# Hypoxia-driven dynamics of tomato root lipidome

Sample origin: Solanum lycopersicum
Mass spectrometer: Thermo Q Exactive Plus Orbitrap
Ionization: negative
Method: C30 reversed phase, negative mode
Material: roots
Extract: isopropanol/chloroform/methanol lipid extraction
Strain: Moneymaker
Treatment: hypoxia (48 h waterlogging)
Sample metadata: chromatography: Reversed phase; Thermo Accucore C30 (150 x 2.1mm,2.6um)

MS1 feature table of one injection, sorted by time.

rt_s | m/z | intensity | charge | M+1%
966 | 322.7978 | 6.1e4 | - | -
966 | 290.8659 | 5.3e4 | - | -
966 | 208.8848 | 5.1e4 | - | -
966 | 146.9379 | 4.9e4 | - | -
967 | 643.1787 | 1.7e5 | 1 | 43
967 | 332.8266 | 1.1e5 | - | -
967 | 206.8827 | 8.7e4 | - | -
967 | 334.8237 | 5.8e4 | - | -
967 | 203.8831 | 5.5e4 | - | -
969 | 792.5766 | 2.8e5 | 1 | 47
969 | 597.1889 | 2.3e5 | 1 | 53
969 | 754.5398 | 1.5e5 | 1 | 48
971 | 951.6265 | 5.4e4 | - | -
971 | 111.0074 | 5.2e4 | - | -
972 | 112.9801 | 1.8e5 | - | -
972 | 239.0596 | 6.0e4 | - | -
975 | 112.9976 | 6.9e4 | - | -
977 | 814.5591 | 1.4e5 | 1 | 51
977 | 165.0399 | 5.3e4 | - | -
978 | 856.6076 | 2.3e5 | 1 | 63
980 | 584.5262 | 3.7e5 | 1 | 43
980 | 652.5138 | 2.5e5 | 1 | 42
980 | 581.5266 | 2.1e5 | 1 | 41
980 | 813.5746 | 1.7e5 | - | -
980 | 649.5142 | 1.4e5 | 1 | 40
980 | 112.9976 | 6.3e4 | - | -
981 | 989.6420 | 3.2e5 | 1 | 57
981 | 112.9456 | 1.7e5 | - | -
981 | 870.6236 | 7.8e4 | 1 | 59
981 | 698.5045 | 5.9e4 | - | -
983 | 146.9224 | 2.9e5 | - | -
983 | 216.8533 | 1.4e5 | - | -
983 | 695.5042 | 6.1e4 | 1 | 60
985 | 863.5658 | 1.7e5 | 1 | 36
989 | 248.9603 | 1.7e5 | - | -
991 | 597.1888 | 2.6e5 | 1 | 42
991 | 112.9446 | 1.7e5 | - | -
991 | 977.6418 | 1.0e5 | 1 | 60
991 | 623.5048 | 7.2e4 | 1 | 55
991 | 314.8606 | 5.5e4 | - | -
991 | 111.0074 | 5.5e4 | - | -
993 | 342.8550 | 4.1e5 | - | -
993 | 343.8521 | 1.1e5 | - | -
993 | 158.9086 | 6.4e4 | - | -
993 | 705.5127 | 5.9e4 | - | -
993 | 115.8784 | 5.2e4 | - | -
994 | 341.8573 | 3.0e5 | - | -
994 | 216.8533 | 1.6e5 | - | -
994 | 332.8266 | 1.5e5 | - | -
994 | 201.8584 | 1.2e5 | - | -
994 | 256.9062 | 1.0e5 | - | -
994 | 333.8248 | 4.9e4 | - | -
996 | 340.8596 | 9.5e4 | - | -
998 | 146.9219 | 2.7e5 | - | -
998 | 158.9809 | 7.8e4 | - | -
998 | 779.6044 | 6.0e4 | - | -
998 | 116.9233 | 5.8e4 | - | -
998 | 329.9017 | 5.3e4 | - | -
998 | 196.8783 | 4.9e4 | - | -
999 | 844.6074 | 4.4e5 | 1 | 50
999 | 121.0282 | 3.1e5 | - | -
999 | 127.0387 | 1.0e5 | - | -
999 | 331.8287 | 7.9e4 | - | -
999 | 322.7976 | 7.4e4 | - | -
999 | 334.8235 | 6.0e4 | - | -
999 | 260.9163 | 5.3e4 | - | -
1001 | 699.4984 | 8.5e4 | 1 | 46
1002 | 226.9780 | 4.3e5 | - | -
1002 | 749.5338 | 2.6e5 | 1 | 42
1002 | 112.9801 | 1.8e5 | - | -
1002 | 814.6055 | 9.3e4 | 1 | 38
1004 | 117.9177 | 3.8e5 | - | -
1004 | 216.8533 | 3.6e5 | - | -
1004 | 130.9277 | 2.6e5 | - | -
1004 | 259.9006 | 1.9e5 | - | -
1004 | 199.8504 | 1.5e5 | 1 | 25
1004 | 303.8985 | 1.4e5 | - | -
1004 | 113.0238 | 1.3e5 | - | -
1004 | 115.8794 | 9.1e4 | - | -
1004 | 160.9900 | 8.7e4 | - | -
1004 | 158.9814 | 8.5e4 | - | -
1004 | 115.9227 | 7.7e4 | - | -
1004 | 115.9606 | 7.6e4 | - | -
1004 | 112.9976 | 7.2e4 | - | -
1004 | 158.9094 | 7.0e4 | - | -
1004 | 159.0406 | 6.6e4 | - | -
1006 | 335.8563 | 5.7e4 | - | -
1007 | 299.9191 | 5.8e4 | - | -
1009 | 146.9223 | 2.5e5 | - | -
1009 | 112.9458 | 1.6e5 | - | -
1010 | 738.5076 | 2.0e5 | 1 | 59
1014 | 918.6596 | 5.1e4 | 1 | 70
1015 | 768.5550 | 3.3e5 | 1 | 55
1015 | 930.6596 | 3.2e5 | 1 | 66
1015 | 521.3404 | 1.1e5 | 1 | 38
1015 | 712.4909 | 9.8e4 | - | -
1015 | 891.4679 | 5.1e4 | 1 | 54
1017 | 216.8533 | 2.5e5 | - | -
1017 | 643.1786 | 2.0e5 | 1 | 60
1018 | 158.8921 | 6.9e4 | - | -
1020 | 806.5920 | 4.9e4 | 1 | 36
1022 | 156.8938 | 1.5e5 | - | -
1022 | 112.9905 | 6.1e4 | - | -
1023 | 113.0229 | 2.5e5 | - | -
1023 | 112.9878 | 1.8e5 | - | -
1023 | 158.9808 | 9.1e4 | - | -
1023 | 159.0388 | 6.9e4 | - | -
1025 | 146.9223 | 2.6e5 | - | -
1026 | 844.6073 | 2.7e5 | 1 | 52
1026 | 127.0388 | 9.6e4 | - | -
1026 | 115.9236 | 8.8e4 | - | -
1026 | 111.0074 | 5.5e4 | - | -
1028 | 826.5605 | 1.4e5 | 1 | 51
1028 | 115.9149 | 7.9e4 | - | -
1030 | 666.5292 | 1.0e5 | - | -
1030 | 112.9976 | 6.8e4 | - | -
1030 | 840.5755 | 5.5e4 | - | -
1031 | 112.9802 | 2.1e5 | - | -
1031 | 598.5417 | 1.6e5 | 1 | 39
1031 | 712.5188 | 6.6e4 | 1 | 54
1031 | 205.8833 | 5.6e4 | - | -
1031 | 116.8856 | 5.0e4 | - | -
1033 | 832.6076 | 4.1e5 | 1 | 49
1033 | 856.6072 | 2.3e5 | 1 | 63
1033 | 112.9448 | 2.1e5 | - | -
1033 | 756.5552 | 1.7e5 | 1 | 46
1033 | 437.2058 | 1.6e5 | - | -
1034 | 173.9253 | 1.6e5 | - | -
1034 | 801.5734 | 1.4e5 | 1 | 42
1034 | 206.9722 | 1.2e5 | - | -
1034 | 794.5711 | 7.6e4 | 1 | 62
1034 | 112.9978 | 6.2e4 | - | -
1034 | 116.9231 | 6.2e4 | - | -
1036 | 583.1364 | 8.6e4 | - | -
1036 | 299.9192 | 5.5e4 | - | -
1036 | 178.9768 | 5.2e4 | - | -
1038 | 115.9150 | 9.8e4 | - | -
1038 | 208.8848 | 5.8e4 | - | -
1039 | 148.9379 | 9.1e4 | - | -
1039 | 115.9606 | 8.7e4 | - | -
1041 | 117.9178 | 4.8e5 | - | -
1041 | 130.9277 | 2.7e5 | - | -
1041 | 216.8533 | 2.6e5 | - | -
1041 | 259.9007 | 2.1e5 | - | -
1041 | 303.8986 | 1.8e5 | - | -
1041 | 199.8504 | 1.7e5 | - | -
1041 | 102.9305 | 1.3e5 | - | -
1041 | 333.8560 | 1.2e5 | - | -
1041 | 101.9400 | 1.1e5 | - | -
1041 | 158.9676 | 1.1e5 | - | -
1041 | 157.9000 | 9.1e4 | - | -
1041 | 198.8638 | 5.6e4 | - | -
1041 | 274.8960 | 5.5e4 | - | -
1041 | 629.1268 | 5.3e4 | - | -
1042 | 100.9245 | 3.8e5 | 1 | 9
1042 | 145.9301 | 3.7e5 | - | -
1042 | 134.9206 | 1.8e5 | - | -
1042 | 136.8904 | 1.7e5 | 1 | 16
1042 | 115.9236 | 1.1e5 | - | -
1042 | 256.9064 | 1.1e5 | - | -
1042 | 115.8792 | 1.0e5 | - | -
1042 | 338.8577 | 7.2e4 | - | -
1042 | 144.8657 | 6.0e4 | - | -
1046 | 535.4162 | 6.7e4 | 1 | 37
1047 | 827.5904 | 2.1e5 | 1 | 41
1047 | 135.8936 | 6.7e4 | - | -
1049 | 112.9454 | 1.9e5 | - | -
1049 | 763.5500 | 5.6e4 | 1 | 71
1051 | 112.9804 | 2.1e5 | - | -
1051 | 112.9978 | 7.2e4 | - | -
1051 | 854.6288 | 5.3e4 | - | -
1052 | 158.9684 | 9.2e4 | - | -
1052 | 159.9819 | 5.8e4 | - | -
1054 | 160.9174 | 2.9e5 | - | -
1054 | 130.9278 | 2.8e5 | - | -
1054 | 216.8534 | 2.5e5 | - | -
1054 | 201.8584 | 1.1e5 | - | -
1054 | 330.8571 | 1.0e5 | - | -
1054 | 115.9595 | 1.0e5 | - | -
1054 | 127.0388 | 9.6e4 | - | -
1054 | 190.9204 | 7.4e4 | - | -
1054 | 116.9238 | 7.3e4 | - | -
1054 | 144.9283 | 6.9e4 | - | -
1054 | 116.9678 | 6.3e4 | - | -
1054 | 116.9314 | 6.2e4 | - | -
1054 | 144.9788 | 6.2e4 | - | -
1054 | 304.8989 | 5.1e4 | - | -
1055 | 221.8784 | 2.2e5 | - | -
1055 | 336.8558 | 1.6e5 | - | -
1055 | 176.9124 | 1.1e5 | - | -
1055 | 100.9447 | 7.3e4 | - | -
1055 | 251.8853 | 6.3e4 | - | -
1055 | 331.8288 | 5.8e4 | - | -
1057 | 545.2969 | 2.0e5 | - | -
1057 | 183.8970 | 9.2e4 | - | -
1057 | 119.9230 | 8.7e4 | - | -
1057 | 115.8799 | 6.4e4 | - | -
1057 | 334.8237 | 5.4e4 | - | -
1059 | 547.2970 | 3.2e5 | - | -
1059 | 548.2994 | 2.3e5 | - | -
